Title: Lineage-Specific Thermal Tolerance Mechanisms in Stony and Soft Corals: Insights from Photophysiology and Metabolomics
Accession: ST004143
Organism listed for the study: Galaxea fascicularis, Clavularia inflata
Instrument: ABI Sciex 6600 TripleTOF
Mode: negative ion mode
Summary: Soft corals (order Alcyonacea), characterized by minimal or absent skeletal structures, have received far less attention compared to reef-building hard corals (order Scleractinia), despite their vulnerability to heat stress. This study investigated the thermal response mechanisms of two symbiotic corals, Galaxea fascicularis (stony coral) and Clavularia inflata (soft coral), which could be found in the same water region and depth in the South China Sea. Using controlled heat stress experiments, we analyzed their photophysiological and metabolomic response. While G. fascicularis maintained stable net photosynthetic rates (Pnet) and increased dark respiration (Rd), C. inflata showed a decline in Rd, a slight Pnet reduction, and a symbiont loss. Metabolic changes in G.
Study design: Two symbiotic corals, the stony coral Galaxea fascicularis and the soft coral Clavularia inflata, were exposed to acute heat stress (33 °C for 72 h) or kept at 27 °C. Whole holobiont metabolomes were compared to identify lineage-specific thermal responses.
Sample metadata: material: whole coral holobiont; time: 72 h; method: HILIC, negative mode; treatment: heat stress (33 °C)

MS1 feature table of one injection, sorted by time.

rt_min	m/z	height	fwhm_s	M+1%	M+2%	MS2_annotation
0.53	212.056	6.8e4	4	-	-
0.53	96.960	6.4e4	3	-	-
0.53	602.437	5.9e4	3	-	-
0.53	691.475	5.6e4	3	-	-
0.53	365.096	5.3e4	3	-	-
0.53	424.133	5.1e4	3	-	-
0.53	612.426	5.1e4	2	-	-
0.53	225.079	4.1e4	3	-	-
0.53	572.429	3.4e4	2	-	-
0.54	742.253	1.8e5	2	38	-
0.54	65.999	1.8e5	4	-	-
0.54	698.262	7.8e4	2	-	-
0.54	290.112	6.5e4	4	-	-
0.54	714.258	5.8e4	2	-	-
0.54	588.425	5.0e4	3	32	-
0.55	753.307	1.9e7	3	38	10
0.55	251.104	1.7e7	4	10	2
0.55	313.146	2.7e5	3	17	-	C16H25O4S-
0.55	476.073	2.6e5	3	34	-
0.55	950.505	2.0e5	3	-	-
0.55	300.071	1.3e5	4	13	-
0.55	425.117	1.1e5	4	15	-
0.55	250.311	8.8e4	4	-	-
0.55	376.698	6.0e4	3	-	-
0.55	251.891	4.6e4	3	-	-
0.56	376.152	3.7e7	4	16	3
0.56	126.056	2.9e6	4	7	1	C6H8NO2-
0.56	739.291	2.0e6	2	42	11
0.56	586.212	7.2e5	2	34	-
0.56	573.214	3.0e5	2	32	-
0.56	374.958	1.9e5	4	22	-
0.56	775.285	1.8e5	4	37	-
0.56	209.056	1.4e5	2	-	-
0.56	600.227	1.3e5	2	-	-
0.56	205.061	8.5e4	4	-	-
0.56	180.029	7.6e4	3	-	-
0.56	630.238	6.7e4	3	-	-
0.56	718.501	6.4e4	6	-	-
0.56	1004.563	5.6e4	3	-	-
0.56	161.071	5.4e4	6	-	-
0.56	408.138	4.9e4	4	-	-
0.56	747.523	4.5e4	4	-	-
0.56	226.071	4.0e4	4	-	-
0.57	362.135	3.6e6	4	21	3
0.57	951.542	1.4e6	4	75	45
0.57	237.087	8.6e5	4	14	-
0.57	954.536	5.5e5	3	50	23
0.57	689.365	3.4e5	3	47	-
0.57	611.333	2.2e5	3	-	-
0.57	911.642	2.1e5	2	-	-
0.57	927.497	1.9e5	3	58	64
0.57	725.273	1.7e5	3	46	-
0.57	938.528	1.7e5	3	61	26
0.57	937.528	1.4e5	3	-	-
0.57	784.266	1.2e5	2	-	-
0.57	649.179	9.7e4	2	-	-
0.57	196.060	9.1e4	3	-	-
0.57	518.173	8.0e4	3	-	-
0.57	909.531	6.1e4	3	91	40
0.57	761.273	5.1e4	2	-	-
0.57	966.527	4.8e4	3	-	-
0.57	223.071	3.5e4	5	-	-
0.58	283.263	2.2e6	3	21	-
0.58	417.320	1.4e6	2	-	-
0.58	534.486	1.4e6	3	-	-	C34H64NO3-
0.58	629.344	1.0e6	3	44	-
0.58	632.451	5.0e5	4	41	17
0.58	570.462	4.6e5	3	-	-
0.58	461.287	4.2e5	3	29	-
0.58	660.483	3.0e5	3	36	-
0.58	280.263	2.4e5	3	-	-
0.58	228.033	1.8e5	3	-	-
0.58	644.470	1.8e5	3	-	-
0.58	551.312	1.6e5	3	-	-
0.58	604.421	1.5e5	3	-	-
0.58	658.467	1.4e5	5	37	-
0.58	645.338	1.4e5	3	-	-
0.58	348.118	1.2e5	3	-	-
0.58	630.437	1.2e5	8	-	-
0.58	242.066	9.5e4	4	-	-
0.58	465.318	9.0e4	3	-	-
0.58	569.322	8.6e4	3	-	-
0.58	213.064	8.5e4	3	-	-
0.58	297.136	7.7e4	5	-	-
0.58	461.125	7.7e4	3	-	-
0.58	688.513	7.1e4	3	-	-
0.58	299.087	6.6e4	3	-	-
0.58	968.533	6.4e4	2	-	-
0.58	565.239	6.3e4	3	48	-
0.58	406.123	5.9e4	4	-	-
0.58	661.334	5.6e4	3	-	-
0.58	709.279	5.4e4	3	-	-
0.58	171.011	5.3e4	3	-	-
0.58	686.497	4.6e4	4	35	-
0.58	690.495	4.5e4	5	33	-
0.58	168.028	4.2e4	3	-	-
0.58	297.097	4.2e4	4	-	-
0.58	210.021	4.1e4	3	-	-
0.58	182.045	4.0e4	3	-	-
0.58	168.012	4.0e4	3	-	-
0.58	656.447	3.4e4	6	-	-
0.59	389.289	9.8e5	3	-	-
0.59	268.081	3.5e5	5	15	-	C12H14NO6-
0.59	112.040	3.0e5	7	-	-
0.59	273.185	1.7e5	4	17	-
0.59	347.221	1.5e5	2	-	-
0.59	143.034	1.4e5	3	-	-
0.59	357.171	1.1e5	3	-	-
0.59	222.040	9.1e4	5	-	-
0.59	647.465	5.6e4	3	-	-
0.59	371.186	5.1e4	3	-	-
0.59	307.092	5.1e4	3	-	-
0.59	147.029	3.6e4	3	-	-
0.61	756.271	1.6e6	2	41	-
0.61	473.215	3.1e5	2	-	-
0.61	254.066	3.0e5	3	16	-
0.61	236.019	2.3e5	3	-	-
0.61	330.108	2.1e5	3	-	-
0.61	282.060	1.9e5	3	-	-
0.61	157.013	1.7e5	3	-	-
0.61	208.024	1.5e5	3	-	-
0.61	332.159	1.3e5	3	-	-
0.61	129.019	9.9e4	3	-	-
0.61	142.050	7.6e4	3	-	-
0.61	343.156	6.4e4	3	-	-
0.61	234.124	6.3e4	3	-	-
0.62	392.144	1.4e6	3	22	5
0.62	742.254	3.9e5	2	38	-
0.62	865.507	1.9e5	3	52	-
0.62	272.076	1.8e5	5	-	-
0.62	267.097	1.4e5	3	-	-
0.62	445.183	1.1e5	3	31	-
0.62	877.567	9.8e4	3	48	-
0.62	728.239	7.0e4	2	-	-
0.62	905.595	5.1e4	3	-	-
0.62	313.103	4.0e4	6	-	-
0.62	240.050	4.0e4	4	-	-
0.62	278.113	3.6e4	3	-	-
0.63	303.232	1.1e7	2	20	-	C20H31O2-
0.63	331.263	8.5e6	3	-	-	C22H35O2-
0.63	301.217	5.6e6	3	21	-
0.63	255.232	5.1e6	3	16	7
0.63	253.217	4.4e6	3	16	-
0.63	327.232	3.0e6	3	26	-
0.63	413.289	2.2e6	3	25	-
0.63	275.201	2.0e6	3	20	-
0.63	281.247	1.7e6	3	19	-
0.63	227.201	1.7e6	3	17	-
0.63	329.247	1.5e6	3	23	-
0.63	305.245	1.1e6	4	19	-
0.63	279.232	1.0e6	3	19	-	C18H31O2-
0.63	365.268	9.0e5	2	25	-	C22H37O4-
0.63	722.509	8.6e5	5	47	-	C41H74NO7P [M-H]-
0.63	277.216	6.9e5	3	20	-
0.63	317.211	6.7e5	3	-	-
0.63	335.221	6.2e5	3	20	-	C20H31O4-
0.63	345.242	4.2e5	2	-	-
0.63	315.195	4.0e5	3	23	-
0.63	855.520	3.9e5	2	-	-
0.63	748.523	3.8e5	5	48	-	C43H76NO7P [M-H]-
0.63	829.505	3.8e5	2	-	-
0.63	363.252	3.5e5	2	-	-
0.63	225.185	3.5e5	2	-	-
0.63	788.295	3.1e5	3	41	-
0.63	853.505	3.1e5	2	56	-
0.63	720.493	3.0e5	7	47	-
0.63	307.262	3.0e5	2	24	-
0.63	827.491	2.9e5	2	-	-
0.63	751.543	2.9e5	3	58	-
0.63	319.226	2.8e5	2	-	-
0.63	347.256	2.8e5	2	-	-
0.63	769.300	2.8e5	3	47	-
0.63	359.221	2.5e5	2	24	-
0.63	341.210	2.1e5	3	24	-
0.63	343.225	1.9e5	2	-	-
0.63	289.179	1.7e5	3	-	-
0.63	259.242	1.4e5	2	-	-
0.63	361.236	1.4e5	2	-	-
0.63	747.513	1.4e5	3	-	-
0.63	774.278	1.3e5	3	-	-
0.63	349.272	1.2e5	2	-	-
0.63	746.514	1.1e5	9	-	-
0.63	256.081	1.1e5	3	-	-
0.63	309.277	9.9e4	2	-	-
0.63	769.485	9.5e4	3	39	-
0.63	249.184	8.8e4	2	-	-
0.63	291.195	8.1e4	2	-	-
0.63	397.122	6.8e4	3	-	-
0.63	311.293	6.1e4	4	-	-
0.63	736.528	5.1e4	4	-	-
0.63	293.246	5.0e4	2	-	-
0.63	293.175	4.1e4	3	-	-
0.63	351.216	4.1e4	3	-	-
0.63	302.272	3.7e4	2	-	-
0.63	349.200	3.4e4	3	-	-
0.64	333.206	5.3e5	3	22	-
0.64	325.201	2.9e5	2	-	-	C18H29O5-
0.64	385.257	2.7e5	2	-	-
0.64	307.190	1.6e5	3	-	-
0.64	337.235	1.1e5	3	-	-
0.64	411.138	4.1e4	3	-	-
0.66	571.308	2.5e5	6	40	14
0.66	511.288	2.4e5	7	30	13
0.66	509.272	2.0e5	6	32	-
0.66	569.293	1.8e5	6	32	-
0.66	854.620	1.7e5	6	53	39	C46H86NO7P [M+CH3COO]-
0.66	852.605	1.6e5	5	53	-
0.66	850.592	7.1e4	4	52	-
0.66	753.556	3.8e4	8	42	-
0.67	826.589	4.7e5	6	52	41	C46H85NO9P-
0.67	824.577	3.3e5	5	56	-	C46H83NO9P-
0.67	657.494	3.0e5	3	45	13
0.67	832.570	6.1e4	6	47	30
0.67	280.263	5.9e4	4	-	-
0.67	864.570	5.7e4	4	52	-	C48H83NO10P-
0.67	858.602	4.6e4	6	56	81
0.67	866.580	4.4e4	5	-	-
0.67	868.599	4.3e4	5	56	-
0.67	816.565	4.0e4	6	51	-
0.68	840.572	5.0e4	5	-	-
0.68	802.553	4.9e4	6	45	63
0.68	842.585	4.9e4	4	52	-
0.68	800.554	4.2e4	3	-	-
0.68	844.597	3.4e4	5	57	-
0.68	857.604	3.4e4	5	-	-
0.68	798.558	3.4e4	6	43	-
0.69	829.578	1.1e5	5	66	28
0.69	814.551	3.8e4	6	-	-
0.71	362.135	5.3e5	4	21	3
0.71	574.282	4.8e4	7	33	12
0.71	228.033	3.7e4	6	-	-
0.74	547.261	6.1e4	8	32	33
0.74	242.066	6.1e4	3	13	-
0.74	545.248	4.2e4	8	29	-
0.74	644.455	3.9e4	3	38	-
0.75	409.309	2.3e5	5	32	7
0.75	286.989	4.8e4	5	-	-
0.75	348.118	4.4e4	3	17	-
0.75	492.297	3.6e4	3	34	-
0.76	272.076	5.8e4	11	15	-	C11H14NO7-
0.77	632.453	1.9e5	3	37	14
0.77	61.989	1.8e5	8	-	-
0.77	660.484	9.6e4	3	40	-
0.78	331.264	6.0e6	3	23	6	C22H35O2-
0.78	604.420	4.9e4	3	-	-
0.79	329.247	1.1e6	3	24	-
0.79	309.278	8.5e4	3	17	-
0.79	428.244	6.9e4	3	-	-
0.79	311.294	5.6e4	3	14	-
0.80	303.233	8.7e6	3	20	-
0.80	281.248	1.6e6	3	21	-
0.80	305.246	8.9e5	3	19	-
0.80	307.262	3.0e5	3	20	-
0.80	259.242	1.2e5	3	23	-
0.80	349.273	9.0e4	3	19	-
0.80	293.247	4.3e4	3	16	-
0.81	301.217	4.2e6	3	22	-
0.81	327.232	2.2e6	2	25	-
0.81	283.261	1.3e6	2	21	-
0.81	279.232	1.1e6	2	20	-
0.81	277.216	5.6e5	3	19	-
0.81	258.230	4.2e4	3	-	-
0.81	357.172	3.9e4	6	20	-
0.82	255.233	6.6e6	2	15	-
0.82	253.217	5.5e6	2	13	-
0.82	275.201	2.1e6	2	19	-
0.82	392.144	2.9e5	10	21	3
0.83	251.200	2.8e5	2	20	-
0.83	254.066	2.2e5	3	11	-
0.83	249.184	1.0e5	2	-	-
0.83	406.260	6.4e4	5	21	-
0.83	241.216	6.1e4	2	-	-
0.83	208.024	5.5e4	6	8	-
0.84	227.201	3.1e6	3	14	-
0.84	875.420	1.1e6	3	52	64
0.84	225.185	6.7e5	3	16	-
0.84	873.412	5.4e5	3	54	-
0.84	345.242	2.1e5	3	24	-
0.84	343.226	6.0e4	4	17	-
0.84	901.438	3.4e4	3	-	-
0.85	849.405	1.2e6	3	49	63
0.85	847.397	6.2e5	3	54	-
0.85	827.419	1.3e5	3	42	-
0.85	825.404	1.3e5	2	40	-
0.85	199.170	1.1e5	3	-	-
0.85	831.468	8.8e4	3	70	41
0.85	829.437	8.8e4	3	-	-
0.85	855.519	7.0e4	3	-	-
0.85	827.484	6.7e4	2	60	-
0.85	805.451	5.7e4	2	58	106
0.85	823.394	5.2e4	2	-	-
0.85	855.445	4.3e4	3	-	-
0.85	318.214	4.0e4	6	-	-
0.85	769.486	3.8e4	3	48	-
0.85	767.472	3.8e4	2	-	-
0.85	853.501	3.6e4	3	-	-
0.85	511.287	3.6e4	3	25	-
0.85	809.463	3.5e4	2	48	-
0.85	291.134	3.5e4	3	-	-
0.86	315.195	1.1e5	7	23	-
0.86	341.210	9.4e4	4	24	-
0.86	240.051	8.2e4	3	10	-
0.86	336.007	7.5e4	3	-	-
0.86	338.005	7.4e4	4	10	-
0.86	273.185	6.8e4	3	18	-
0.87	456.074	1.2e5	6	21	104
0.88	325.200	2.0e5	3	21	-	C18H29O5-
0.88	303.097	4.5e4	9	-	-
0.89	413.289	1.2e6	3	27	4
0.89	78.919	1.2e6	12	-	-
0.89	591.205	2.4e5	11	30	-
0.89	589.197	1.4e5	9	30	-
0.89	495.211	4.3e4	3	25	-
0.89	493.212	3.6e4	3	27	-
0.90	397.293	4.0e4	4	17	-
0.91	80.917	1.3e6	12	-	-
0.91	491.064	1.5e5	6	21	101
0.91	347.258	1.1e5	4	24	-
0.91	846.490	1.1e5	11	46	72
0.91	593.212	1.1e5	11	-	-
0.91	844.481	4.8e4	10	58	-
0.93	874.521	4.0e4	10	48	79
0.95	385.257	2.3e5	3	22	3
0.95	206.989	3.6e4	8	6	10
0.96	363.252	1.6e5	6	23	-
0.96	321.107	3.7e4	6	19	-
0.97	343.226	5.1e4	4	24	-
0.98	687.197	1.2e5	4	31	10
0.98	685.198	1.1e5	4	35	-
0.98	361.235	6.0e4	6	20	-
0.98	291.194	4.5e4	4	18	-
0.99	267.981	4.4e4	14	9	104
1.00	319.226	2.6e5	4	21	-
1.00	301.215	4.2e4	4	19	-
1.01	289.179	1.5e5	4	21	-
1.02	347.257	6.4e4	4	-	-
1.02	865.509	5.3e4	10	56	23
1.03	365.268	4.2e5	4	25	4	C22H37O4-
1.03	317.211	2.3e5	4	23	-
1.03	359.221	1.4e5	8	25	-
1.03	511.287	5.6e4	5	29	-
1.03	571.307	4.7e4	6	37	11
1.04	826.589	5.4e4	11	61	54	C46H85NO9P-
1.04	383.205	3.6e4	6	18	-
1.08	245.032	3.6e4	11	-	-
1.10	271.225	3.9e4	7	15	-
1.13	248.973	1.2e6	95	-	-
1.13	335.222	5.0e5	11	22	-
1.13	61.989	2.2e5	59	-	-
1.14	337.235	5.4e4	18	21	-
1.14	188.002	3.4e4	19	-	-	C6H6NO4S-
1.15	813.478	5.8e4	13	54	-
1.15	292.121	4.5e4	16	18	-
1.17	333.206	3.6e5	13	23	-	C20H29O4-
1.19	311.185	1.3e5	7	19	6	C17H27O5-
1.19	116.929	4.4e4	62	-	-
1.19	249.974	3.4e4	97	-	-
1.20	771.513	5.8e4	11	-	-
1.21	793.510	1.5e5	13	50	19
1.21	791.494	4.7e4	14	48	-
1.22	240.051	1.7e5	16	14	-
1.22	196.061	1.6e5	16	11	-	C9H10NO4-
1.23	199.133	4.3e4	16	15	-
1.26	765.480	6.7e5	13	42	15
1.26	763.465	4.5e5	12	45	-
1.26	125.035	1.3e5	9	7	-
1.26	757.499	5.6e4	11	53	16
1.26	291.195	5.0e4	5	20	-
1.29	392.109	5.1e4	21	-	-
1.30	365.195	5.3e4	7	22	-
1.31	737.447	3.5e4	12	41	20
1.34	161.045	9.0e4	56	7	-	C6H9O5-
1.36	750.548	3.0e5	9	47	17
1.38	810.568	4.2e4	8	-	-
1.39	813.544	9.6e4	9	49	16
1.40	786.524	7.8e4	8	48	46
1.43	307.190	1.7e5	15	20	-
1.43	736.534	1.5e5	9	49	15
1.43	799.528	5.8e4	7	56	17
1.43	772.510	5.2e4	8	48	47
1.44	111.020	1.8e5	8	6	-
1.47	265.146	7.7e4	78	-	-
1.48	623.318	5.7e4	8	35	18
1.48	951.566	5.3e4	17	57	-
1.48	621.297	3.5e4	8	36	-
1.53	275.201	7.6e4	10	-	-
1.55	572.295	2.9e5	9	37	-
1.55	547.262	2.9e5	10	32	36
1.55	574.284	2.1e5	9	32	-
1.55	615.299	1.8e5	7	34	-
1.55	545.250	1.6e5	23	34	-
1.55	613.283	1.2e5	7	34	-
1.57	511.289	5.6e5	9	29	-
1.57	571.310	5.1e5	8	-	-
1.57	365.268	2.3e5	6	25	4	C22H37O4-
1.57	383.279	9.6e4	6	25	4
1.57	935.571	4.8e4	21	54	31
1.62	485.272	3.9e4	8	27	-
1.62	243.017	3.8e4	17	-	-	C6H11O8S-
1.65	392.143	4.7e4	27	21	-
